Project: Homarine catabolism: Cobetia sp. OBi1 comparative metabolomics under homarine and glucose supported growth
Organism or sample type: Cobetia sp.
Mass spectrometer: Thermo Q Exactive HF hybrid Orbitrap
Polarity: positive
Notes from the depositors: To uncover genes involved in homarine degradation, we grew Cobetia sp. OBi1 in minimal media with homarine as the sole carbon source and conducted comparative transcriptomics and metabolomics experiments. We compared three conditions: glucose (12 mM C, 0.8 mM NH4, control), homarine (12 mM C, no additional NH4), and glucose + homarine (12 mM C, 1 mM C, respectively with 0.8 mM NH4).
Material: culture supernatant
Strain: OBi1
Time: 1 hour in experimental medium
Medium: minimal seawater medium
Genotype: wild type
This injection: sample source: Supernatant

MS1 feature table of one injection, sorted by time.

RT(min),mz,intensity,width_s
13.07,373.950,2.3e4,14
13.07,494.017,2.2e4,16
13.07,323.001,2.1e4,21
13.09,262.939,6.1e4,22
13.09,348.050,5.0e4,21
13.09,444.004,4.1e4,12
13.09,519.012,3.5e4,13
13.10,546.977,2.2e4,18
13.10,151.098,1.8e4,58
13.10,100.051,1.8e4,42
13.12,470.941,1.3e5,17
13.12,465.986,5.8e4,14
13.12,270.041,3.6e4,21
13.12,461.030,3.5e4,12
13.12,439.048,3.0e4,13
13.12,378.905,2.6e4,61
13.12,542.915,2.5e4,24
13.12,303.966,2.3e4,16
13.12,148.087,2.0e4,157
13.12,313.984,2.0e4,20
13.12,500.995,2.0e4,12
13.12,71.050,2.0e4,120
13.12,365.031,1.9e4,18
13.14,237.054,2.2e4,10
13.17,524.904,2.6e4,23
13.17,305.990,2.2e4,22
13.18,309.973,2.5e4,18
13.18,284.921,2.1e4,19
13.20,73.077,1.2e5,49
13.20,84.058,3.2e4,43
13.25,412.390,2.4e4,8
13.26,227.212,1.9e4,145
13.26,246.243,1.8e4,29
13.28,354.337,2.5e4,8
13.29,75.100,1.4e5,7
13.29,97.077,9.8e4,38
13.29,224.022,3.8e4,10
13.31,246.005,2.3e4,21
13.31,318.080,2.1e4,19
13.32,144.928,5.5e4,17
13.32,375.938,2.0e4,15
13.32,168.946,1.9e4,16
13.32,398.041,1.9e4,41
13.34,162.929,3.1e4,18
13.34,278.903,2.4e4,19
13.34,165.071,1.9e4,17
13.34,267.986,1.8e4,13
13.34,218.937,1.8e4,11
13.36,283.070,6.7e4,16
13.36,400.888,6.3e4,16
13.36,474.894,3.4e4,16
13.36,203.956,2.9e4,18
13.36,202.922,2.6e4,23
13.36,399.891,2.0e4,18
13.36,188.128,1.8e4,8
13.36,317.046,1.8e4,14
13.36,120.973,1.8e4,23
13.37,208.935,5.6e4,75
13.37,140.959,2.0e4,14
13.39,249.961,2.4e4,81
13.40,62.983,1.1e5,35
13.40,122.007,3.9e4,25
13.40,322.911,2.8e4,17
13.42,188.948,3.1e4,63
13.42,210.930,2.4e4,80
13.42,216.113,1.8e4,23
13.45,230.917,2.9e4,18
13.48,180.895,3.1e4,24
13.48,180.109,1.8e4,40
13.50,86.061,1.2e5,69
13.51,70.066,1.3e5,185
13.51,85.052,2.6e4,13
13.51,113.046,2.1e4,16
13.51,420.878,2.0e4,18
13.51,106.066,1.8e4,14
13.53,84.064,1.4e5,24
13.53,112.062,1.2e5,20
13.53,299.155,2.7e4,23
13.54,164.921,1.4e5,25
13.54,102.092,1.1e5,6
13.54,240.957,4.0e4,25
13.54,381.038,3.9e4,28
13.54,239.923,3.2e4,26
13.54,224.979,2.9e4,25
13.54,106.053,2.6e4,11
13.54,357.099,1.9e4,42
13.56,204.913,1.8e4,14
13.58,498.855,2.3e4,23
13.58,97.051,1.8e4,24
13.58,75.094,1.7e4,97
13.59,144.081,2.0e4,51
13.59,221.017,2.0e4,34
13.59,284.870,1.8e4,22
13.61,354.051,2.9e4,25
13.62,298.163,6.8e4,34
13.64,216.095,3.4e4,29
13.65,286.249,2.5e4,95
13.67,186.953,7.4e4,79
13.67,202.964,2.6e4,61
13.70,304.899,2.8e4,13
